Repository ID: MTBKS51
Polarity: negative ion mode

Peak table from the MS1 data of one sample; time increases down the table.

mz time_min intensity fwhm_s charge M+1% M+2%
128.878 8.70 3.0e0 5 - - -
174.816 8.71 4.1e0 4 - - -
300.877 8.71 2.0e0 4 - - -
162.979 8.72 1.2e1 13 - - -
406.247 8.72 4.1e0 3 - - -
1057.335 8.72 3.0e0 3 - - -
134.986 8.73 1.2e1 6 - - -
655.708 8.73 2.0e0 3 - - -
912.343 8.73 2.0e0 6 - - -
146.934 8.74 1.6e1 13 - - -
195.804 8.74 1.1e1 4 - - -
143.864 8.74 7.1e0 4 - - -
183.014 8.74 1.4e1 6 - - -
145.927 8.74 1.3e1 6 - - -
209.155 8.74 3.0e0 5 - - -
897.464 8.74 2.0e0 7 - - -
117.927 8.75 2.4e1 17 - - -
134.895 8.75 2.0e1 6 - - -
120.893 8.76 2.0e0 2 - - -
118.990 8.77 1.2e1 6 - - -
182.860 8.77 5.1e0 5 - - -
147.904 8.77 3.0e0 7 - - -
201.796 8.77 2.0e0 3 - - -
137.003 8.79 3.9e1 5 - - -
164.012 8.79 2.0e0 5 - - -
103.919 8.79 1.5e1 9 - - -
168.835 8.79 9.1e0 4 - - -
429.800 8.79 5.1e0 5 - - -
197.907 8.80 2.4e0 3 - - -
187.843 8.81 8.1e0 6 - - -
143.991 8.82 5.3e0 2 - - -
708.038 8.82 3.0e0 2 - - -
311.160 8.82 2.0e0 4 - - -
125.925 8.83 1.4e1 6 - - -
114.933 8.83 1.4e1 11 - - -
406.281 8.83 3.0e0 4 - - -
146.938 8.84 1.7e1 6 - - -
378.770 8.84 3.0e0 3 - - -
125.871 8.85 3.8e1 21 1 5 -
122.892 8.85 1.0e1 8 - - -
123.904 8.85 7.1e0 5 - - -
134.985 8.87 1.2e1 15 - - -
170.837 8.87 1.0e1 5 - - -
112.980 8.87 1.0e1 5 - - -
142.936 8.87 4.1e0 6 - - -
161.856 8.88 1.1e1 6 - - -
127.867 8.89 2.1e1 14 - - -
112.984 8.89 8.1e0 7 - - -
146.889 8.89 7.1e0 2 - - -
162.835 8.90 1.6e1 4 - - -
173.876 8.90 1.4e1 5 - - -
162.980 8.91 1.4e1 3 - - -
197.806 8.92 1.8e1 5 - - -
406.257 8.92 4.1e0 8 - - -
647.006 8.93 1.2e1 3 - - -
157.861 8.93 5.1e0 5 - - -
152.904 8.93 3.0e0 5 - - -
114.931 8.94 1.1e1 8 - - -
168.828 8.95 1.0e1 3 - - -
510.017 8.96 2.3e1 3 - - -
134.889 8.96 2.2e1 11 - - -
675.994 8.96 1.1e1 4 - - -
580.065 8.96 7.2e0 4 - - -
486.088 8.96 4.8e0 6 - - -
528.086 8.96 1.8e1 7 - - -
122.890 8.96 4.1e0 6 - - -
118.921 8.97 1.1e1 7 - - -
178.979 8.97 9.1e0 8 - - -
135.899 8.98 8.2e0 4 - - -
143.865 8.98 6.7e0 4 - - -
200.852 8.99 4.1e0 3 - - -
532.084 9.01 1.4e1 4 - - -
172.829 9.01 1.1e1 3 - - -
647.317 9.01 4.1e0 10 - - -
134.893 9.02 2.0e1 11 - - -
511.088 9.02 1.7e1 4 - - -
217.851 9.02 1.4e1 3 - - -
118.935 9.02 7.1e0 5 - - -
160.912 9.02 6.1e0 3 - - -
100.929 9.03 2.4e1 3 - - -
170.830 9.03 1.1e1 8 - - -
161.857 9.03 1.1e1 4 - - -
104.928 9.03 5.1e0 5 - - -
125.874 9.06 3.1e1 8 - - -
520.050 9.06 1.8e1 4 - - -
143.862 9.06 8.1e0 3 - - -
129.872 9.06 6.1e0 5 - - -
531.077 9.07 3.7e1 7 - - -
123.900 9.07 6.1e0 5 - - -
206.970 9.08 1.6e1 2 - - -
103.919 9.08 1.3e1 9 - - -
647.002 9.08 1.2e1 7 - - -
157.858 9.08 7.1e0 5 - - -
293.171 9.09 3.6e1 6 - - -
125.925 9.09 1.3e1 7 - - -
221.150 9.10 2.4e1 9 - - -
207.829 9.10 1.0e1 6 - - -
190.920 9.10 7.1e0 3 - - -
100.931 9.11 2.5e1 5 - - -
134.986 9.12 9.5e0 8 - - -
186.875 9.12 4.2e0 7 - - -
160.846 9.12 1.6e1 4 - - -
368.971 9.12 1.4e1 11 - - -
122.893 9.12 7.1e0 9 - - -
112.984 9.12 7.1e0 7 - - -
221.154 9.13 2.1e1 6 - - -
168.832 9.13 1.4e1 9 - - -
206.965 9.14 1.6e1 3 - - -
532.076 9.14 1.2e1 5 - - -
150.899 9.14 6.1e0 3 - - -
126.931 9.14 5.2e0 4 - - -
406.256 9.14 4.1e0 5 - - -
144.917 9.15 1.5e1 4 - - -
127.869 9.16 2.3e1 12 - - -
170.825 9.17 1.0e1 9 - - -
161.855 9.18 1.4e1 6 - - -
145.930 9.18 8.1e0 3 - - -
174.820 9.18 6.1e0 5 - - -
125.872 9.18 3.7e1 6 - - -
162.982 9.18 1.2e1 12 - - -
114.927 9.18 8.8e0 3 - - -
187.851 9.18 6.1e0 4 - - -
100.928 9.20 2.0e1 5 - - -
217.860 9.20 1.3e1 2 - - -
205.840 9.20 1.1e1 8 - - -
162.840 9.22 1.7e1 7 - - -
173.868 9.22 1.3e1 7 - - -
146.934 9.23 1.9e1 3 - - -
101.937 9.23 1.0e1 5 - - -
180.878 9.23 7.1e0 4 - - -
293.171 9.24 1.8e1 4 - - -
187.977 9.25 6.1e0 6 - - -
164.840 9.25 5.1e0 5 - - -
134.893 9.27 1.8e1 9 - - -
118.989 9.27 1.1e1 3 - - -
114.933 9.27 1.0e1 5 - - -
215.867 9.27 4.1e0 6 - - -
129.870 9.28 7.1e0 5 - - -
125.928 9.29 1.5e1 2 - - -
141.870 9.29 9.0e0 12 - - -
163.848 9.29 8.1e0 4 - - -
153.871 9.29 5.8e0 8 - - -
221.145 9.31 1.3e1 4 - - -
159.861 9.31 1.0e1 3 - - -
531.085 9.32 2.7e1 4 - - -
162.837 9.32 1.2e1 3 - - -
215.861 9.32 1.1e1 3 - - -
199.798 9.32 8.1e0 5 - - -
122.894 9.32 6.1e0 8 - - -
556.006 9.32 6.1e0 6 - - -
123.904 9.32 5.1e0 4 - - -
114.932 9.33 1.1e1 3 - - -
146.935 9.33 1.1e1 5 - - -
157.863 9.33 7.9e0 7 - - -
123.873 9.33 3.0e0 4 - - -
103.916 9.34 1.3e1 17 - - -
134.984 9.34 1.2e1 5 - - -
125.873 9.34 3.1e1 5 - - -
118.926 9.34 8.1e0 4 - - -
675.977 9.35 6.3e0 2 - - -
155.872 9.35 5.8e0 2 - - -
162.977 9.36 1.6e1 6 - - -
125.923 9.36 1.4e1 3 - - -
368.970 9.37 1.8e1 2 - - -
135.900 9.37 1.0e1 8 - - -
117.927 9.38 2.0e1 3 - - -
125.870 9.39 4.1e1 8 - - -
123.900 9.39 8.4e0 9 - - -
236.101 9.40 2.5e1 13 - - -
136.894 9.40 1.4e1 3 - - -
100.931 9.40 2.6e1 4 - - -
168.985 9.40 1.2e1 5 - - -
143.863 9.40 1.0e1 5 - - -
143.987 9.40 4.1e0 6 - - -
137.005 9.41 4.2e1 49 - - -
134.893 9.41 1.7e1 6 - - -
206.971 9.41 1.6e1 5 - - -
405.258 9.41 1.5e1 18 - - -
183.012 9.41 1.2e1 4 - - -
293.170 9.42 1.8e1 8 - - -
118.991 9.43 1.6e1 5 - - -
153.866 9.43 6.1e0 5 - - -
208.821 9.44 6.1e0 4 - - -
104.926 9.44 5.1e0 6 - - -
126.927 9.44 5.1e0 3 - - -
162.834 9.45 1.8e1 4 - - -
136.889 9.45 8.6e0 3 - - -
174.821 9.45 8.1e0 6 - - -
262.855 9.47 8.1e0 6 - - -
236.105 9.49 2.3e1 4 - - -
308.740 9.49 2.0e0 2 - - -
103.919 9.50 1.2e1 5 - - -
159.976 9.50 3.0e0 3 - - -
168.834 9.50 1.4e1 6 - - -
210.953 9.50 3.0e0 4 - - -
368.970 9.51 3.6e1 4 - - -
100.929 9.51 2.5e1 10 - - -
160.843 9.51 2.3e1 13 - - -
163.866 9.51 1.2e1 5 - - -
155.863 9.51 1.0e1 4 - - -
118.924 9.51 8.1e0 4 - - -
112.980 9.51 6.1e0 5 - - -
194.895 9.51 3.0e0 5 - - -
525.683 9.51 2.0e0 6 - - -
197.807 9.53 2.0e1 14 - - -
172.831 9.53 1.4e1 7 - - -
153.871 9.53 6.4e0 6 - - -
154.937 9.53 2.0e0 4 - - -
204.902 9.54 3.0e0 4 - - -
157.859 9.55 1.0e1 5 - - -
413.698 9.56 2.0e0 5 - - -
217.851 9.57 6.1e0 4 - - -
112.984 9.58 1.0e1 7 - - -
175.863 9.58 3.0e0 3 - - -
1726.859 9.58 2.0e0 5 - - -
170.835 9.59 1.7e1 6 - - -
297.787 9.59 3.0e0 4 - - -
165.869 9.60 6.1e0 4 - - -
103.920 9.61 1.5e1 10 - - -
125.925 9.61 1.4e1 7 - - -
132.912 9.61 5.1e0 3 - - -
134.890 9.61 2.3e1 6 - - -
368.968 9.62 2.8e1 5 - - -
187.856 9.62 1.0e1 5 - - -
118.925 9.62 1.0e1 3 - - -
174.880 9.62 8.1e0 3 - - -
120.891 9.62 2.0e0 3 - - -
128.935 9.62 2.0e0 5 - - -
129.864 9.63 8.9e0 3 - - -
173.873 9.63 7.8e0 3 - - -
101.928 9.64 9.1e0 8 - - -
199.797 9.65 1.1e1 8 - - -
155.863 9.65 8.7e0 4 - - -
164.839 9.65 7.4e0 7 - - -
126.932 9.65 4.1e0 4 - - -
900.374 9.65 2.0e0 5 - - -
118.992 9.66 1.0e1 12 - - -
228.796 9.66 4.1e0 5 - - -
118.007 9.66 3.0e0 6 - - -
147.890 9.66 3.0e0 2 - - -
205.835 9.67 1.0e1 9 - - -
189.872 9.67 3.0e0 3 - - -
127.867 9.67 2.9e1 5 - - -
161.856 9.67 1.6e1 5 - - -
123.905 9.67 6.7e0 5 - - -
183.017 9.68 1.5e1 4 - - -
141.867 9.69 1.3e1 4 - - -
112.980 9.69 6.1e0 5 - - -
234.911 9.69 3.0e0 4 - - -
494.727 9.69 3.0e0 4 - - -
142.937 9.69 2.0e0 5 - - -
155.869 9.70 6.5e0 2 - - -
206.968 9.71 1.7e1 12 - - -
161.845 9.71 1.2e1 6 - - -
144.872 9.71 4.1e0 5 - - -
317.775 9.71 2.0e0 6 - - -
180.862 9.72 8.2e0 7 - - -
190.879 9.72 6.1e0 2 - - -
218.968 9.72 3.0e0 6 - - -
122.893 9.73 7.1e0 6 - - -
151.918 9.73 3.0e0 5 - - -
102.944 9.74 2.4e1 4 - - -
162.837 9.74 2.0e1 12 - - -
189.851 9.74 8.1e0 4 - - -
334.807 9.74 5.2e0 4 - - -
339.186 9.75 1.0e1 2 - - -
141.863 9.76 1.0e1 5 - - -
126.928 9.77 4.1e0 4 - - -
119.908 9.77 3.0e0 3 - - -
127.871 9.78 2.7e1 8 - - -
117.925 9.78 2.4e1 21 - - -
162.982 9.78 1.2e1 5 - - -
147.888 9.78 4.1e0 4 - - -
103.916 9.78 1.8e1 4 - - -
125.924 9.78 1.1e1 4 - - -
157.860 9.78 7.4e0 7 - - -
368.973 9.79 2.2e1 7 - - -
172.832 9.79 1.3e1 8 - - -
178.971 9.79 1.2e1 3 - - -
187.854 9.79 7.6e0 4 - - -
113.922 9.79 3.0e0 5 - - -
457.772 9.79 3.0e0 5 - - -
183.011 9.80 1.5e1 4 - - -
136.890 9.80 1.2e1 13 - - -
170.835 9.80 1.2e1 5 - - -
120.896 9.80 4.1e0 5 - - -
162.890 9.80 4.1e0 5 - - -
162.837 9.81 2.3e1 12 - - -
125.931 9.81 1.1e1 6 - - -
173.871 9.81 9.3e0 8 - - -
143.862 9.81 9.1e0 3 - - -
187.967 9.81 8.1e0 3 - - -
199.802 9.82 1.2e1 4 - - -
114.933 9.82 1.2e1 10 - - -
216.853 9.82 8.1e0 6 - - -
112.984 9.82 8.1e0 5 - - -
229.010 9.83 5.7e0 4 - - -
102.948 9.84 2.5e1 17 - - -
127.866 9.85 2.0e1 4 - - -
141.870 9.85 8.9e0 4 - - -
532.253 9.85 6.1e0 3 - - -
1439.161 9.85 2.0e0 5 - - -
781.525 9.86 3.0e0 3 - - -
125.872 9.87 3.9e1 5 - - -
100.929 9.87 2.2e1 3 - - -
190.927 9.87 8.1e0 3 - - -
217.848 9.87 7.4e0 3 - - -
173.825 9.87 3.0e0 2 - - -
134.987 9.89 1.3e1 9 - - -
157.865 9.89 9.1e0 5 - - -
339.197 9.89 1.8e1 6 - - -
183.009 9.89 1.5e1 6 - - -
114.934 9.90 1.4e1 4 - - -
165.840 9.90 5.1e0 3 - - -
101.937 9.91 1.4e1 4 - - -
173.867 9.91 1.2e1 4 - - -
153.868 9.91 8.1e0 6 - - -
168.984 9.91 4.1e0 5 - - -
223.816 9.93 4.1e0 5 - - -
197.805 9.94 2.2e1 6 - - -
162.980 9.94 1.6e1 15 - - -
164.840 9.94 7.1e0 4 - - -
103.920 9.94 1.2e1 4 - - -
117.927 9.95 2.5e1 12 - - -
161.862 9.95 1.6e1 9 - - -
125.927 9.95 1.3e1 4 - - -
135.896 9.95 1.0e1 9 - - -
153.873 9.95 4.1e0 5 - - -
289.791 9.95 2.0e0 5 - - -
293.164 9.96 6.1e0 6 - - -
123.902 9.96 6.1e0 6 - - -
137.006 9.97 4.0e1 38 - - -
405.258 9.99 1.9e1 5 - - -
122.888 9.99 4.3e0 3 - - -
101.937 10.00 1.1e1 2 - - -
126.935 10.01 3.0e0 4 - - -
197.808 10.04 2.8e1 5 - - -
172.825 10.05 1.4e1 6 - - -
103.920 10.05 1.1e1 4 - - -
125.869 10.05 3.8e1 4 - - -
134.892 10.05 1.9e1 9 - - -
272.785 10.05 7.1e0 6 - - -
164.837 10.07 1.3e1 5 - - -
143.867 10.07 6.1e0 4 - - -
187.974 10.08 1.2e1 7 - - -
143.859 10.08 8.1e0 5 - - -
118.902 10.08 7.1e0 3 - - -
172.869 10.09 6.9e0 5 - - -
114.933 10.10 1.5e1 8 - - -
216.853 10.10 9.0e0 4 - - -
160.840 10.11 2.7e1 29 - - -
102.944 10.11 1.9e1 7 - - -
141.863 10.11 1.5e1 3 - - -
199.798 10.11 1.4e1 5 - - -
205.837 10.11 1.0e1 8 - - -
127.951 10.11 3.0e0 4 - - -
100.933 10.12 2.5e1 4 - - -
227.796 10.13 3.0e0 4 - - -
176.847 10.14 9.1e0 2 - - -
129.872 10.14 7.1e0 7 - - -
721.343 10.15 6.1e0 6 - - -
183.012 10.16 1.4e1 14 - - -
122.889 10.16 9.1e0 6 - - -
118.924 10.16 1.4e1 4 - - -
199.801 10.16 1.3e1 7 - - -
179.839 10.16 8.1e0 3 - - -
181.852 10.16 3.0e0 3 - - -
293.180 10.16 3.0e0 3 - - -
405.257 10.17 2.3e1 7 - - -
339.194 10.17 1.4e1 3 - - -
122.894 10.17 1.1e1 4 - - -
217.851 10.17 8.1e0 3 - - -
172.830 10.18 1.6e1 4 - - -
187.976 10.18 6.1e0 7 - - -
174.830 10.19 9.5e0 5 - - -
189.848 10.19 5.1e0 4 - - -
110.941 10.19 2.0e0 5 - - -
157.863 10.20 8.1e0 8 - - -
162.834 10.21 1.7e1 6 - - -
114.932 10.21 1.0e1 4 - - -
179.839 10.21 9.1e0 3 - - -
101.933 10.21 8.5e0 3 - - -
125.873 10.22 3.2e1 11 - - -
159.857 10.22 1.1e1 6 - - -
209.840 10.22 4.1e0 6 - - -
127.869 10.23 2.8e1 14 - - -
199.848 10.23 1.1e1 7 - - -
122.889 10.23 6.1e0 8 - - -
136.890 10.24 8.6e0 4 - - -
141.860 10.24 6.3e0 4 - - -
135.905 10.24 6.1e0 4 - - -
202.844 10.24 2.0e0 5 - - -
103.916 10.25 1.1e1 6 - - -
112.983 10.27 9.1e0 3 - - -
165.908 10.27 4.1e0 5 - - -
168.838 10.27 1.2e1 11 - - -
201.800 10.27 3.0e0 3 - - -
183.013 10.28 1.6e1 3 - - -
100.927 10.29 2.6e1 5 - - -
127.870 10.29 2.5e1 6 - - -
